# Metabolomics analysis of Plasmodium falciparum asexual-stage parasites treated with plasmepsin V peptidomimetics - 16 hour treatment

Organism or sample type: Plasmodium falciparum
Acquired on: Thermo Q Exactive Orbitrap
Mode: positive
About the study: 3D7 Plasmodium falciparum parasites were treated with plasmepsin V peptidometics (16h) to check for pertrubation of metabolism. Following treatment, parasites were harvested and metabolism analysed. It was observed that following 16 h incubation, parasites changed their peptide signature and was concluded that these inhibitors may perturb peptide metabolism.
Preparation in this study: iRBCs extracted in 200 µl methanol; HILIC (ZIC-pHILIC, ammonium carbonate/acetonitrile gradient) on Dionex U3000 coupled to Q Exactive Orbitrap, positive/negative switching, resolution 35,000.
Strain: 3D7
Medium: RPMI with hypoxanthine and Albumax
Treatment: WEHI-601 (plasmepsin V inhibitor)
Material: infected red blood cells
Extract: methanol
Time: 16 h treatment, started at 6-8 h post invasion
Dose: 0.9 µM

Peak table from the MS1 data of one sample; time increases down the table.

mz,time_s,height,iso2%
93.284,215,6.8e4,-
276.195,215,6.6e4,-
193.095,215,5.4e4,-
793.494,216,2.0e5,-
905.506,216,1.5e5,-
604.537,216,1.3e5,-
876.470,216,1.3e5,-
770.495,216,1.1e5,-
918.480,216,1.1e5,-
598.486,216,1.1e5,-
745.475,216,9.4e4,-
818.500,216,8.2e4,-
1054.799,216,7.2e4,-
1026.766,216,7.0e4,-
629.549,216,6.9e4,-
841.495,216,6.8e4,-
639.421,216,5.9e4,-
680.424,216,5.9e4,-
1035.756,216,3.8e4,-
95.391,216,3.7e4,-
764.539,217,3.9e5,-
771.512,217,3.9e5,27
962.466,217,2.3e5,26
795.509,217,1.8e5,-
769.489,217,1.3e5,-
87.839,217,1.3e5,-
697.475,217,1.3e5,-
907.522,217,1.3e5,-
625.513,217,1.3e5,-
616.396,217,1.2e5,-
824.540,217,1.2e5,-
90.058,217,1.1e5,-
92.836,217,1.1e5,-
574.483,217,8.2e4,-
930.603,217,8.0e4,-
1002.767,217,7.8e4,-
602.342,217,6.5e4,-
842.507,217,6.4e4,-
628.536,217,6.0e4,-
577.516,218,4.3e5,-
692.520,218,3.7e5,-
798.527,218,3.5e5,-
797.527,218,3.4e5,-
808.509,218,3.2e5,-
690.504,218,3.1e5,-
854.488,218,3.0e5,-
884.533,218,2.5e5,-
1030.798,218,2.5e5,-
604.359,218,2.1e5,-
796.513,218,2.1e5,-
92.949,218,2.0e5,-
747.493,218,1.8e5,-
93.173,218,1.6e5,-
830.491,218,1.5e5,-
640.395,218,1.4e5,-
1028.785,218,1.4e5,-
599.499,218,1.1e5,-
598.386,218,1.1e5,-
624.401,218,1.1e5,-
902.571,218,1.1e5,-
612.364,218,1.0e5,-
214.091,218,1.0e5,-
90.506,218,1.0e5,-
1004.783,218,9.3e4,-
95.167,218,8.7e4,-
93.284,218,8.3e4,-
93.397,218,8.1e4,-
907.604,218,6.9e4,-
865.578,218,4.9e4,-
88.063,218,4.1e4,-
603.531,218,3.2e5,-
605.546,218,2.8e5,-
909.543,218,2.8e5,-
882.603,218,2.8e5,-
90.394,218,2.7e5,-
92.725,218,2.2e5,-
826.553,218,2.1e5,-
904.499,218,2.0e5,-
876.555,218,1.6e5,-
852.543,218,1.4e5,-
638.419,218,1.4e5,-
721.554,218,1.3e5,-
90.279,218,1.2e5,-
695.459,218,1.2e5,-
986.464,218,1.2e5,-
886.546,218,1.1e5,-
828.475,218,1.1e5,-
845.522,218,1.1e5,-
93.060,218,1.0e5,-
87.616,218,9.7e4,-
656.390,218,9.5e4,-
721.473,218,8.4e4,-
92.501,218,5.4e4,-
203.134,218,4.1e4,-
87.614,218,3.8e4,-
887.559,219,2.2e5,-
770.566,219,1.4e5,-
575.502,219,1.4e5,-
719.458,219,1.3e5,-
614.381,219,1.3e5,-
586.349,219,1.0e5,-
630.375,219,8.9e4,-
588.366,220,2.3e5,-
627.532,220,2.0e5,-
880.587,220,2.0e5,-
369.351,220,2.0e5,-
800.545,220,1.9e5,-
652.394,220,1.3e5,-
725.396,220,1.1e5,-
618.373,220,9.3e4,-
783.501,220,6.6e4,-
763.527,221,3.4e5,-
806.490,221,2.1e5,-
574.386,221,1.7e5,-
590.381,221,1.4e5,-
89.841,221,1.4e5,-
864.564,221,1.1e5,-
560.333,221,1.1e5,-
409.331,221,1.1e5,-
774.537,222,3.8e5,-
86.950,222,3.2e5,-
562.349,222,2.6e5,-
647.457,222,2.5e5,-
584.523,222,2.2e5,-
669.333,222,2.2e5,-
645.541,222,2.1e5,-
641.301,222,2.0e5,-
697.364,222,1.9e5,-
656.523,222,1.9e5,-
952.804,222,1.5e5,-
667.523,222,1.4e5,-
546.355,223,3.5e5,-
339.289,223,3.0e5,-
641.510,223,2.9e5,-
578.521,223,2.5e5,-
639.493,223,2.3e5,-
601.518,223,2.1e5,-
620.595,223,2.1e5,-
87.735,223,1.9e5,-
90.176,223,9.8e4,-
610.182,224,3.5e5,34
933.774,224,3.3e5,-
688.583,224,3.0e5,-
313.274,224,2.4e5,-
615.495,224,1.5e5,-
856.575,224,1.4e5,-
89.617,224,1.3e5,-
445.367,224,1.1e5,-
89.953,224,9.5e4,-
536.165,225,4.1e5,-
714.504,225,3.1e5,-
748.521,225,2.8e5,-
447.382,225,2.3e5,-
86.726,225,1.5e5,-
746.501,225,1.3e5,-
87.063,226,4.3e5,-
430.375,226,3.8e5,-
798.600,226,3.4e5,-
839.631,226,3.1e5,-
89.954,226,2.6e5,-
665.509,226,1.2e5,-
92.733,226,9.3e4,-
90.178,227,2.6e5,-
818.589,227,1.4e5,-
90.407,227,1.2e5,-
534.318,227,9.9e4,-
86.727,228,2.4e5,-
89.730,228,8.6e4,-
828.547,229,3.3e5,-
89.618,229,2.7e5,-
92.044,229,9.1e4,-
777.558,230,4.2e5,-
721.554,230,2.9e5,-
749.525,230,1.6e5,-
90.290,230,1.3e5,-
792.585,231,4.1e5,-
779.574,231,3.7e5,-
86.066,231,1.1e5,-
85.170,232,9.2e4,-
87.287,233,4.0e5,-
128.948,233,1.4e5,-
189.892,233,1.3e5,-
754.531,234,3.5e5,-
87.735,236,4.0e5,-
822.553,236,3.8e5,-
190.144,236,3.4e5,-
737.576,236,3.2e5,-
745.551,237,4.3e5,-
809.649,237,2.1e5,-
620.210,238,3.8e5,-
660.505,238,3.6e5,-
653.410,238,2.8e5,-
184.067,238,2.4e5,-
86.727,238,2.1e5,-
719.450,239,3.5e5,-
87.063,239,3.4e5,-
90.409,239,3.3e5,-
646.962,239,2.8e5,-
90.520,239,1.4e5,-
623.593,240,4.2e5,-
758.223,240,3.8e5,-
631.845,240,3.7e5,-
211.109,240,3.3e5,-
774.735,240,2.7e5,-
98.984,240,2.7e5,-
764.033,241,4.1e5,-
725.453,241,3.9e5,-
763.920,241,3.6e5,-
824.136,241,3.6e5,-
749.246,241,3.3e5,-
741.840,241,2.7e5,-
358.918,241,2.5e5,-
706.587,241,2.4e5,-
747.219,241,4.3e5,-
734.460,241,4.0e5,-
719.895,241,3.8e5,-
728.557,241,3.5e5,-
610.286,241,3.4e5,-
760.725,241,3.4e5,-
807.631,241,2.8e5,-
846.148,241,2.6e5,-
184.074,241,2.1e5,-
741.462,242,3.5e5,-
90.409,242,3.2e5,-
757.619,242,2.6e5,-
779.986,243,4.1e5,-
813.257,243,3.9e5,-
744.244,243,3.9e5,-
654.611,243,3.7e5,-
636.956,243,3.0e5,-
835.519,244,4.2e5,-
624.757,244,4.1e5,-
744.799,244,4.0e5,-
752.846,244,3.9e5,-
704.997,244,3.8e5,-
829.640,244,3.4e5,-
791.244,245,4.3e5,-
796.745,245,4.1e5,-
791.118,245,3.5e5,-
695.212,245,3.2e5,-
684.520,245,3.2e5,-
693.534,245,3.1e5,-
632.591,245,2.9e5,-
715.227,246,4.2e5,-
739.352,246,4.1e5,-
648.500,246,4.1e5,-
763.807,246,3.5e5,-
654.907,246,3.2e5,-
759.628,246,3.1e5,-
626.838,246,2.9e5,-
794.560,246,2.1e5,-
835.018,247,3.9e5,-
778.821,247,3.8e5,-
724.953,247,3.8e5,-
708.443,247,3.5e5,-
799.666,247,3.5e5,-
610.185,247,3.3e5,-
819.010,247,2.2e5,-
652.590,248,4.1e5,-
698.536,248,3.9e5,-
726.553,248,3.7e5,-
793.492,248,2.2e5,-
614.887,249,4.3e5,-
807.752,249,3.1e5,-
807.501,249,2.9e5,-
711.647,249,2.8e5,-
783.495,249,2.8e5,-
707.145,249,2.5e5,-
743.536,249,2.3e5,-
664.509,250,4.3e5,-
624.667,250,3.8e5,-
749.245,250,3.8e5,-
653.411,250,3.6e5,-
802.124,251,3.7e5,-
660.234,251,3.6e5,-
645.207,252,4.3e5,-
732.608,252,3.4e5,-
671.201,252,3.4e5,-
666.309,252,3.2e5,-
622.403,252,3.0e5,-
753.912,252,2.7e5,-
841.712,252,2.4e5,-
644.589,253,4.3e5,-
208.097,253,3.2e5,-
640.584,253,3.1e5,-
764.145,253,3.0e5,-
801.680,253,2.4e5,-
814.623,253,2.3e5,-
282.279,253,2.2e5,-
759.030,253,2.1e5,-
680.981,254,4.2e5,-
706.942,254,4.0e5,-
739.574,254,3.6e5,-
846.274,254,3.0e5,-
553.406,254,3.0e5,-
717.587,254,2.3e5,-
749.581,254,2.1e5,-
636.998,254,2.0e5,-
788.533,254,1.8e5,-
729.681,254,3.6e5,-
648.588,254,2.7e5,-
762.512,254,1.3e5,-
654.511,256,3.9e5,-
339.344,256,3.7e5,-
664.415,256,3.4e5,-
315.133,256,3.4e5,-
720.346,256,3.1e5,-
689.730,256,2.6e5,-
574.384,256,1.9e5,-
668.512,256,1.9e5,-
733.613,256,1.5e5,-
90.520,256,1.2e5,-
85.029,256,1.2e5,-
618.890,257,3.1e5,-
676.219,257,3.1e5,-
474.357,257,2.6e5,-
524.277,257,1.4e5,-
648.501,257,9.5e4,-
87.400,258,3.9e5,-
145.122,258,2.4e5,-
772.578,259,4.0e5,-
568.334,259,3.6e5,-
133.086,259,2.7e5,-
89.059,259,2.7e5,-
697.531,259,2.0e5,-
184.074,259,1.5e5,-
87.624,260,3.5e5,-
636.700,260,3.4e5,-
663.318,260,3.4e5,-
671.090,260,3.3e5,-
706.588,260,2.9e5,-
90.409,260,2.7e5,-
543.326,260,6.9e4,-
640.903,261,3.5e5,-
230.144,261,2.5e5,-
660.415,261,2.3e5,-
446.325,261,2.1e5,-
494.359,261,2.1e5,-
680.926,261,2.1e5,-
838.623,261,1.8e5,-
771.567,261,1.6e5,-
651.523,262,3.9e5,-
817.705,262,2.2e5,-
210.112,262,2.1e5,-
566.319,262,1.9e5,-
757.616,262,1.5e5,-
85.026,262,1.4e5,-
502.291,263,3.9e5,-
542.322,263,3.2e5,-
412.341,263,2.5e5,-
453.844,263,2.4e5,-
252.180,263,2.1e5,-
661.527,263,1.8e5,-
638.570,263,1.8e5,-
355.368,263,1.6e5,-
178.086,263,1.5e5,-
663.411,263,6.7e4,-
508.375,264,2.5e5,-
235.153,264,1.9e5,-
405.165,264,1.9e5,-
87.511,264,1.8e5,-
653.910,264,1.5e5,-
223.096,264,1.4e5,-
548.359,264,1.4e5,-
888.527,264,1.3e5,-
733.611,264,7.8e4,-
494.323,265,3.0e5,-
510.391,265,2.5e5,-
286.128,265,2.2e5,-
502.326,265,2.1e5,-
508.340,265,2.0e5,-
768.592,265,2.0e5,-
532.337,265,1.6e5,-
762.507,265,1.3e5,-
90.066,265,1.1e5,-
540.304,266,3.8e5,-
636.402,266,3.6e5,-
184.096,266,1.9e5,-
820.540,266,1.8e5,-
715.116,266,1.5e5,-
666.418,266,1.4e5,-
310.310,266,1.4e5,-
152.070,266,1.3e5,-
251.123,266,8.1e4,-
569.338,266,8.0e4,-
156.138,266,6.5e4,-
476.274,266,5.7e4,-
480.308,267,2.5e5,-
636.850,267,1.9e5,-
833.650,267,1.8e5,-
300.289,267,1.9e5,-
839.695,267,1.6e5,-
848.572,267,1.1e5,-
118.086,267,6.2e4,-
454.293,268,1.9e5,-
500.289,268,1.3e5,-
774.537,268,9.2e4,-
810.667,268,6.0e4,-
482.359,269,4.1e5,-
482.324,269,3.9e5,-
